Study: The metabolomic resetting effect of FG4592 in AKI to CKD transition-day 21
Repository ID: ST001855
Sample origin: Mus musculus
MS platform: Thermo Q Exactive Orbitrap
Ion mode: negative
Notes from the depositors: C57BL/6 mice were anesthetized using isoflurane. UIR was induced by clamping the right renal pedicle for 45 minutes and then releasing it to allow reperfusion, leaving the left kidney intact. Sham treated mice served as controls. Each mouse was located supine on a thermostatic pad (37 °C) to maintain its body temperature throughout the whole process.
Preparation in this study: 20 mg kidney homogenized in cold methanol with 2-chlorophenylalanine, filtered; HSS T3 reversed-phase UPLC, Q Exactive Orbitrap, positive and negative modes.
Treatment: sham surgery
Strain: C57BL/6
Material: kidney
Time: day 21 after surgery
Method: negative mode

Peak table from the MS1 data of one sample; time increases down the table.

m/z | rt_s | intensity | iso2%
208.934 | 200 | 1.9e5 | -
259.130 | 201 | 3.1e4 | -
263.024 | 202 | 2.8e4 | -
201.124 | 202 | 4.3e4 | -
261.146 | 203 | 3.9e4 | -
286.913 | 203 | 4.9e4 | -
137.023 | 204 | 2.5e5 | -
362.056 | 204 | 2.7e4 | -
112.984 | 204 | 4.1e5 | -
118.050 | 204 | 2.7e5 | -
131.034 | 204 | 2.4e5 | -
116.034 | 204 | 2.0e5 | -
205.035 | 204 | 3.4e4 | -
122.023 | 205 | 4.6e5 | -
151.025 | 205 | 4.5e5 | -
121.028 | 205 | 3.1e5 | -
262.130 | 205 | 2.8e5 | -
125.034 | 205 | 1.7e5 | -
90.026 | 205 | 1.7e5 | -
145.050 | 205 | 1.8e5 | -
175.959 | 205 | 4.3e4 | -
89.020 | 205 | 3.0e4 | -
87.007 | 206 | 4.6e5 | -
118.050 | 206 | 2.5e5 | -
263.044 | 206 | 1.7e5 | -
167.045 | 206 | 2.9e4 | -
290.064 | 207 | 5.4e4 | -
252.088 | 207 | 2.8e4 | -
342.120 | 208 | 1.6e5 | -
337.045 | 208 | 3.8e4 | -
136.890 | 208 | 2.7e5 | -
349.996 | 208 | 3.0e4 | -
180.102 | 208 | 2.9e4 | -
122.023 | 209 | 4.0e5 | -
227.067 | 209 | 1.2e5 | -
273.073 | 209 | 9.2e4 | -
265.042 | 209 | 5.9e4 | -
176.038 | 209 | 1.2e5 | -
366.999 | 209 | 5.9e4 | -
87.007 | 210 | 4.6e5 | -
137.023 | 210 | 2.3e5 | -
168.066 | 210 | 6.1e4 | -
145.013 | 210 | 2.7e4 | -
351.036 | 211 | 4.2e4 | -
330.070 | 212 | 1.4e5 | -
137.023 | 212 | 2.4e5 | -
305.048 | 212 | 6.5e4 | -
117.018 | 213 | 2.8e5 | -
131.034 | 213 | 2.2e5 | -
303.051 | 213 | 1.8e5 | -
145.050 | 213 | 1.7e5 | -
203.997 | 213 | 5.4e4 | -
124.039 | 213 | 2.9e5 | -
126.030 | 213 | 1.1e5 | -
397.032 | 213 | 7.9e4 | -
365.051 | 214 | 3.0e4 | -
219.077 | 214 | 3.6e4 | -
121.028 | 215 | 3.1e5 | -
535.156 | 215 | 9.1e4 | -
87.007 | 215 | 4.7e5 | -
142.050 | 215 | 2.6e5 | -
131.034 | 215 | 2.1e5 | -
89.026 | 215 | 3.0e4 | -
137.023 | 215 | 2.6e5 | -
335.062 | 215 | 1.0e5 | -
180.015 | 215 | 6.4e4 | -
557.137 | 216 | 3.7e4 | -
121.028 | 216 | 3.0e5 | -
147.029 | 216 | 1.7e5 | -
200.056 | 216 | 1.1e5 | -
325.985 | 216 | 6.5e4 | -
166.017 | 216 | 3.4e4 | -
165.030 | 216 | 3.2e4 | -
357.055 | 216 | 3.0e4 | -
322.989 | 216 | 2.8e4 | -
136.890 | 217 | 3.1e5 | -
360.999 | 217 | 2.9e5 | -
327.024 | 217 | 2.4e5 | 35
312.109 | 217 | 1.4e5 | -
152.034 | 217 | 9.5e4 | -
424.086 | 217 | 3.5e4 | -
417.097 | 217 | 2.9e4 | -
124.039 | 218 | 3.0e5 | -
118.050 | 218 | 2.4e5 | -
342.988 | 218 | 2.3e5 | -
511.144 | 218 | 1.9e5 | -
409.111 | 218 | 1.3e5 | -
135.894 | 218 | 1.3e5 | -
244.059 | 218 | 5.3e4 | -
311.050 | 218 | 4.1e4 | -
280.037 | 218 | 4.0e4 | -
369.975 | 218 | 3.9e4 | -
341.039 | 218 | 3.7e4 | -
372.106 | 218 | 2.9e4 | -
131.034 | 218 | 2.4e5 | -
495.119 | 218 | 5.1e4 | -
269.213 | 218 | 3.4e4 | -
434.125 | 218 | 2.7e4 | -
619.108 | 218 | 2.6e4 | -
122.023 | 218 | 4.7e5 | -
90.026 | 218 | 1.6e5 | -
362.000 | 219 | 5.3e4 | -
137.891 | 219 | 4.3e4 | -
381.055 | 219 | 3.7e4 | -
381.215 | 219 | 2.8e4 | -
124.039 | 219 | 2.9e5 | -
116.070 | 220 | 5.5e5 | -
190.054 | 221 | 8.6e4 | -
89.020 | 221 | 2.7e4 | -
158.977 | 221 | 3.4e5 | -
349.997 | 221 | 3.0e4 | -
137.023 | 222 | 2.5e5 | -
126.030 | 222 | 1.2e5 | -
87.007 | 222 | 4.8e5 | -
131.034 | 222 | 2.4e5 | -
119.035 | 222 | 4.1e4 | -
121.028 | 223 | 2.9e5 | -
208.934 | 223 | 2.1e5 | -
259.130 | 223 | 6.6e4 | -
286.913 | 223 | 5.1e4 | -
209.934 | 223 | 2.7e4 | -
137.023 | 224 | 2.5e5 | -
210.931 | 224 | 8.2e4 | -
87.007 | 225 | 4.6e5 | -
124.039 | 225 | 3.0e5 | -
142.050 | 225 | 2.6e5 | -
145.050 | 225 | 1.6e5 | -
194.045 | 225 | 3.5e4 | -
89.020 | 225 | 2.9e4 | -
131.034 | 227 | 2.1e5 | -
150.041 | 228 | 2.6e4 | -
116.034 | 228 | 1.7e5 | -
131.034 | 230 | 1.8e5 | -
195.905 | 230 | 5.6e5 | -
273.884 | 231 | 1.3e5 | -
154.946 | 231 | 3.4e4 | -
279.996 | 231 | 3.0e4 | -
178.948 | 231 | 3.0e4 | -
124.039 | 231 | 2.8e5 | -
274.881 | 231 | 5.5e4 | -
304.915 | 231 | 3.4e4 | -
292.141 | 233 | 1.4e5 | -
124.039 | 233 | 3.0e5 | -
131.034 | 233 | 2.3e5 | -
147.029 | 233 | 1.3e5 | -
225.017 | 233 | 3.9e4 | -
188.092 | 233 | 2.7e4 | -
194.896 | 233 | 2.6e4 | -
137.023 | 234 | 2.4e5 | -
240.871 | 234 | 3.9e4 | -
293.067 | 234 | 3.4e4 | -
340.104 | 234 | 3.1e4 | -
270.889 | 234 | 3.9e4 | -
145.049 | 234 | 1.7e5 | -
87.007 | 234 | 4.2e5 | -
196.903 | 234 | 1.5e5 | -
202.108 | 234 | 6.2e4 | -
192.911 | 235 | 1.9e5 | -
137.023 | 235 | 2.3e5 | -
150.041 | 235 | 2.9e4 | -
262.130 | 236 | 1.6e5 | -
87.007 | 237 | 4.5e5 | -
118.050 | 237 | 2.2e5 | -
282.085 | 237 | 2.0e5 | -
126.001 | 237 | 2.7e4 | -
137.023 | 238 | 2.4e5 | -
124.039 | 238 | 2.8e5 | -
187.108 | 238 | 3.7e4 | -
256.920 | 239 | 4.1e4 | -
334.897 | 239 | 3.3e4 | -
150.041 | 239 | 3.0e4 | -
158.081 | 239 | 3.1e5 | -
129.018 | 239 | 1.5e5 | -
82.953 | 239 | 6.2e4 | -
84.950 | 239 | 2.9e4 | -
194.915 | 239 | 2.7e4 | -
87.007 | 240 | 4.4e5 | -
137.023 | 240 | 2.4e5 | -
234.872 | 240 | 3.0e4 | -
118.050 | 240 | 2.3e5 | -
116.034 | 241 | 1.9e5 | -
129.018 | 241 | 1.6e5 | -
232.925 | 241 | 3.2e4 | -
136.890 | 241 | 1.9e5 | -
124.039 | 241 | 2.9e5 | -
151.025 | 241 | 2.8e5 | -
146.960 | 241 | 1.2e5 | -
158.977 | 242 | 3.6e5 | -
118.050 | 242 | 2.4e5 | -
100.003 | 242 | 3.1e4 | -
150.041 | 242 | 2.6e4 | -
131.034 | 243 | 1.9e5 | -
145.049 | 243 | 1.3e5 | -
158.081 | 243 | 3.4e5 | -
350.861 | 245 | 8.6e4 | -
238.870 | 245 | 2.9e4 | -
88.011 | 245 | 2.6e4 | -
143.914 | 245 | 2.4e5 | -
131.034 | 245 | 2.0e5 | -
124.039 | 246 | 2.9e5 | -
